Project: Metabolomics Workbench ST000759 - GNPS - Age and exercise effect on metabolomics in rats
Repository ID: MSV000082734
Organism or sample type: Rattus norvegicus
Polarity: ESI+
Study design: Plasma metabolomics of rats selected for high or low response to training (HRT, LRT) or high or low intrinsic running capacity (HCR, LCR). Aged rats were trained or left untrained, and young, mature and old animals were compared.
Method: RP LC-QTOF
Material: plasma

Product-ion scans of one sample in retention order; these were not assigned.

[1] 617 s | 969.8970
88.1135[1.00]
89.1163[0.10]

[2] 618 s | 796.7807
495.4390[0.24]
523.4689[1.00]
551.5007[0.62]
579.5322[0.17]

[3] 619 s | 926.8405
576.5054[0.27]
577.5107[0.35]
578.5203[0.28]
579.5235[0.27]
603.5259[0.23]
604.5355[0.25]
605.5391[0.25]
626.5193[0.38]
627.5240[0.55]
628.5361[0.24]
629.5396[0.29]
652.5365[0.40]
653.5396[0.52]
909.7776[1.00]

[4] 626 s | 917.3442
611.8770[0.07]
612.8835[0.70]
613.8904[0.43]
614.8932[0.04]
917.3425[1.00]

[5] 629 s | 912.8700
264.2675[0.07]
287.2359[0.09]
565.5159[0.11]
591.5328[1.00]
599.4996[0.07]
611.5023[0.07]
613.5168[0.21]
614.6227[0.08]
625.5137[0.30]
627.5305[0.08]
630.6149[0.08]
632.6334[0.10]
894.8602[0.45]
895.7687[0.28]

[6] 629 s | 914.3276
589.5179[0.05]
591.5430[0.06]
592.5341[0.13]
601.5126[0.04]
609.8612[0.24]
610.8649[0.23]
611.8733[0.17]
612.8887[0.13]
613.5222[0.05]
613.8875[0.05]
615.5352[0.09]
626.5067[0.05]
895.8556[0.12]
914.3212[1.00]

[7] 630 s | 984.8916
88.1140[0.02]
100.1131[0.02]
102.1286[0.12]
981.7744[0.01]
984.8878[1.00]

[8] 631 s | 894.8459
88.1138[0.25]
578.5185[0.01]
894.8408[1.00]

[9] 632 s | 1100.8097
281.0524[0.11]
341.0184[0.09]
355.0593[0.07]
371.1001[0.19]
429.0891[0.16]
445.1107[0.05]
445.1331[0.09]
446.1218[0.07]
827.5178[0.06]
850.8027[0.09]
882.7737[0.06]
1066.0671[0.05]
1083.8715[0.08]
1100.8112[1.00]

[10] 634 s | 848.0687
523.4645[0.24]
549.4796[0.33]
550.4957[0.90]
551.5042[0.32]
573.4912[0.33]
576.5161[1.00]

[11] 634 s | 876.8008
265.2513[0.08]
575.4990[0.21]
577.5134[1.00]
578.5338[0.09]
578.9025[0.05]
579.0891[0.06]
579.5233[0.14]
603.5288[0.86]
605.5360[0.10]
859.7695[0.19]
874.0007[0.05]
876.7936[0.57]

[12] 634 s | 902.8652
265.2521[0.05]
577.5167[0.06]
601.5165[0.14]
603.5300[1.00]
605.5414[0.17]
629.5472[0.09]
885.7856[0.15]

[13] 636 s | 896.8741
262.2535[0.02]
264.2682[0.13]
392.3899[0.01]
575.5067[0.01]
597.4833[0.01]
599.5042[0.03]
612.6080[0.02]
614.5220[0.01]
614.6221[0.14]
632.6360[0.01]
831.6514[0.01]
879.7328[0.01]
881.7578[0.04]
896.8741[1.00]

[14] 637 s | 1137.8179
267.0006[0.03]
281.0579[0.05]
355.0662[0.15]
371.0971[0.07]
371.1115[0.10]
372.1038[0.08]
429.0892[0.09]
445.1137[0.06]
445.1313[0.03]
503.1157[0.03]
519.1435[0.04]
907.7653[0.08]
909.7723[0.07]
1137.8147[1.00]

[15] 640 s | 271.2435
79.0547[0.02]
91.0554[0.05]
107.0818[0.12]
127.9558[0.22]
133.1075[0.04]
135.1184[0.09]
169.9636[0.09]
169.9688[0.16]
170.0808[0.04]
175.1486[0.04]
187.1392[0.09]
210.9931[0.10]
271.2429[1.00]

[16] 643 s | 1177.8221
281.0520[0.08]
355.0720[0.10]
356.0820[0.03]
357.0748[0.07]
371.0896[0.07]
372.0986[0.08]
372.1103[0.04]
373.0997[0.08]
432.0853[0.06]
445.1097[0.06]
921.8008[0.04]
1053.6708[0.04]
1160.9338[0.09]
1177.8203[1.00]

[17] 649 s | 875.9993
575.5033[0.41]
575.5331[0.12]
576.5038[0.79]
577.5172[0.45]
578.5202[0.86]
588.5580[0.05]
601.5153[0.44]
602.5192[1.00]
603.5312[0.06]
604.5320[0.17]
788.5974[0.06]
857.7325[0.06]
858.7591[0.08]
858.7872[0.06]

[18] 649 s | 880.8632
551.5026[0.18]
577.5167[0.21]
578.5215[0.71]
579.5268[0.90]
580.5367[0.67]
581.5402[0.69]
605.5486[0.19]
606.5526[0.67]
607.5575[1.00]

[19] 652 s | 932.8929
601.5164[0.06]
602.5192[0.19]
603.5297[0.71]
604.5342[0.12]
605.5394[0.13]
607.5566[0.05]
630.5497[0.11]
631.5610[0.28]
632.5676[0.30]
633.5768[1.00]
634.5844[0.22]
635.5878[0.31]
659.5909[0.05]
915.8229[0.15]

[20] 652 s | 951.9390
102.1282[1.00]
103.1312[0.12]

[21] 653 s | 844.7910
327.3137[0.12]
369.3483[0.48]
370.3593[0.29]
414.3768[0.13]
545.5017[0.25]
545.5225[0.17]
547.4802[0.33]
724.5654[1.00]
742.5786[0.12]
783.5964[0.24]
784.5674[0.15]
784.5951[0.32]
786.5924[0.25]
827.6688[0.24]

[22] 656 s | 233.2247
77.0418[0.03]
81.0715[0.07]
95.0876[0.07]
107.0894[0.06]
112.9518[0.02]
113.9508[0.12]
132.0626[0.13]
135.1169[0.06]
154.9815[0.27]
172.9851[0.36]
215.9724[0.12]
233.2271[1.00]

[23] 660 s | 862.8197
561.5262[0.06]
563.5359[0.45]
565.5538[0.47]
575.4999[0.12]
577.5167[0.14]
589.5529[0.73]
591.5732[0.13]
603.5331[0.07]
845.7915[0.12]
862.8145[1.00]

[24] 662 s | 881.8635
524.4718[0.05]
551.5023[0.05]
552.5063[0.08]
579.5330[0.49]
580.5361[1.00]
607.5634[0.28]
608.5677[0.65]
636.6002[0.07]
664.6282[0.06]

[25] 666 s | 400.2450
88.1128[1.00]
383.2600[0.07]
383.3654[0.19]
400.2465[0.49]

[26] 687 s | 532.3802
115.0229[0.05]
143.0169[0.24]
329.2155[0.33]
403.2301[0.06]
515.3544[0.12]
515.3730[0.09]
515.4109[1.00]
532.3863[0.56]

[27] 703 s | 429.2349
88.1134[0.05]
102.1279[0.05]
103.1329[0.03]
163.1110[0.02]
165.0908[0.10]
205.1231[0.01]
368.9456[0.01]
368.9759[0.01]
369.0198[0.01]
369.1316[0.01]
371.1599[0.03]
383.3318[0.03]
401.3384[0.01]
429.2394[1.00]

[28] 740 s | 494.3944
88.1132[0.11]
102.1284[1.00]
103.1316[0.45]
104.1350[0.06]

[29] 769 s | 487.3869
88.1141[1.00]
89.1167[0.11]
97.0789[0.18]
102.1292[0.17]
104.9950[0.12]
319.1327[0.18]
367.2972[0.14]
383.0366[0.12]
400.2213[0.16]
400.2870[0.10]
427.1778[0.16]
427.2470[0.13]
427.3273[0.25]
429.3092[0.16]

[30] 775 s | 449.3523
59.0632[1.00]
102.1280[0.05]
350.3408[0.04]

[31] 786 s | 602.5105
88.1132[1.00]
133.0853[0.04]
212.1176[0.11]
415.2547[0.06]
416.2531[0.11]
417.2603[0.20]
525.2084[0.06]
537.2516[0.08]
585.4341[0.06]
585.4546[0.05]

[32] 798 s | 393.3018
71.0868[0.05]
149.0230[1.00]
150.0261[0.99]
151.0283[0.63]
167.0333[0.13]
168.0370[0.12]
169.0383[0.10]
280.1629[0.07]
281.1647[0.10]

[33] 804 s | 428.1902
88.1132[0.55]
102.1280[1.00]
238.9698[0.06]
323.9512[0.10]
343.1352[0.05]
345.9839[0.05]
367.9492[0.06]

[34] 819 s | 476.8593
80.9486[0.26]
86.0986[0.09]
88.1136[0.45]
128.9580[0.33]
417.0577[0.39]
432.9734[1.00]

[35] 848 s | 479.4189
88.1135[1.00]
89.1165[0.23]

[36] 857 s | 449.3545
59.0629[1.00]

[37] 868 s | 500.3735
88.1132[0.09]
102.1284[0.30]
196.9751[0.04]
210.9914[0.02]
357.1554[0.03]
374.9738[0.07]
415.2743[0.03]
440.1515[0.02]
465.2854[0.06]
483.3059[0.03]
483.3447[0.06]
483.3773[0.03]
483.4505[0.03]
500.3722[1.00]

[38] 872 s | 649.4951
88.1133[0.15]
562.3999[1.00]

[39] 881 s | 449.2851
59.0629[1.00]
102.1274[0.04]
449.2868[0.64]

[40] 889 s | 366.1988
88.1134[0.49]
201.0459[0.10]
279.0929[1.00]
366.1978[0.27]

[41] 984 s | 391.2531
149.0233[1.00]
167.0339[0.12]
279.1584[0.08]

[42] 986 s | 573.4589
59.0625[0.15]
88.1143[0.01]
102.1297[0.01]
356.2874[0.02]
412.3441[0.01]
414.2722[0.01]
415.2708[0.03]
453.1767[0.06]
513.1768[0.03]
513.2226[0.04]
513.2311[0.02]
513.2623[0.02]
538.4845[0.02]
573.4628[1.00]

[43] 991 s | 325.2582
88.1131[1.00]
205.0169[0.10]
208.1677[0.10]
223.1057[0.05]
238.1547[0.17]
242.1870[0.10]
264.9902[0.22]
308.2579[0.06]

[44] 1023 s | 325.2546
84.0825[0.05]
88.1133[1.00]
208.1684[0.08]
223.1050[0.07]
238.1529[0.18]
242.1857[0.09]
264.9539[0.04]
264.9920[0.22]
265.0378[0.07]
308.2568[0.07]

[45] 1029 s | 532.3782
143.0157[0.26]
329.2141[0.36]
515.3549[0.10]
515.4113[1.00]
532.3824[0.47]

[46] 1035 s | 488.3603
88.1135[0.06]
89.0610[0.01]
102.1280[0.02]
121.0672[0.02]
133.0871[0.02]
165.0884[0.02]
177.1125[0.02]
209.1176[0.02]
233.1886[0.02]
277.2158[0.05]
359.2037[0.13]
367.9437[0.02]
471.3318[0.31]
488.3572[1.00]

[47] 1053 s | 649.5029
88.1128[0.17]
562.4016[1.00]

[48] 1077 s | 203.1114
82.9988[1.00]
101.0083[0.67]
102.0933[0.05]
143.0184[0.09]
143.0553[0.91]
203.1136[0.35]

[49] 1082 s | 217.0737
54.9874[0.07]
71.9528[0.05]
98.9763[1.00]
111.0450[0.04]
114.9184[0.13]
157.0182[0.47]
174.9359[0.08]

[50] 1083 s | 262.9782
82.9990[0.44]
101.0090[0.70]
104.9921[0.23]
142.9743[0.04]
143.0190[0.31]
143.0546[0.97]
161.0654[0.10]
162.0078[0.04]
203.0750[0.37]
203.1123[1.00]
262.9807[0.43]

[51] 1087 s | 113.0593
53.0060[0.27]
67.0574[0.55]
69.0509[0.18]
71.0141[1.00]
84.9963[0.21]
85.0659[0.10]
85.0777[0.48]
95.0625[0.87]

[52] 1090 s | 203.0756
82.9988[1.00]
101.0092[0.85]
102.0928[0.04]
111.0057[0.07]
143.0186[0.13]
143.0551[1.00]
161.0657[0.07]

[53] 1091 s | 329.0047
80.9748[0.05]
98.9850[1.00]
174.9915[0.41]
176.9881[0.23]
250.8665[0.05]
251.0033[0.19]
252.9972[0.44]
262.9803[0.06]
268.9648[0.09]
269.1945[0.05]
329.0001[0.83]

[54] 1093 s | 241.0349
98.9756[0.10]
180.9784[1.00]
241.0312[0.07]

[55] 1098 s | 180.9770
61.0675[0.57]
79.0784[0.18]
84.0828[0.06]
98.9764[0.11]
102.9699[0.09]
103.1137[0.18]
105.0337[0.08]
121.0794[0.05]
121.1225[1.00]
123.0421[0.11]
139.0495[0.16]
139.0879[0.11]
152.0646[0.11]
180.9792[0.75]

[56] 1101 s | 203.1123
82.9990[1.00]
101.0089[0.72]
143.0178[0.14]
143.0554[0.91]
203.1121[0.38]

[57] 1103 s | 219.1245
54.9885[0.06]
98.9761[1.00]
158.9964[0.11]
159.0325[0.37]

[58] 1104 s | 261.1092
98.9762[1.00]
99.9791[0.19]
140.0007[0.22]
140.9640[0.13]
141.0053[0.18]
141.0399[0.45]
158.9963[0.12]
159.0321[0.31]
160.0353[0.20]
200.0568[0.14]
200.9718[0.32]
201.0256[0.12]
201.0622[0.22]
201.0966[0.21]

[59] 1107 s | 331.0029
91.0545[0.35]
92.0583[0.14]
98.9841[0.89]
149.0231[0.59]
150.0271[0.37]
174.9914[0.23]
176.9882[0.33]
206.0901[0.18]
252.9964[0.42]
254.9924[0.20]
270.9061[0.19]
312.9165[0.14]
314.1452[0.83]
330.9998[1.00]

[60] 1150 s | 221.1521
62.9832[0.16]
82.9992[0.40]
98.9756[0.63]
99.9795[0.17]
100.9735[1.00]
101.0081[0.32]
102.9701[0.15]
143.0184[0.16]
143.0553[0.54]
160.9927[0.15]
161.0330[0.44]
161.0997[0.27]
203.1131[0.38]
221.1506[0.62]
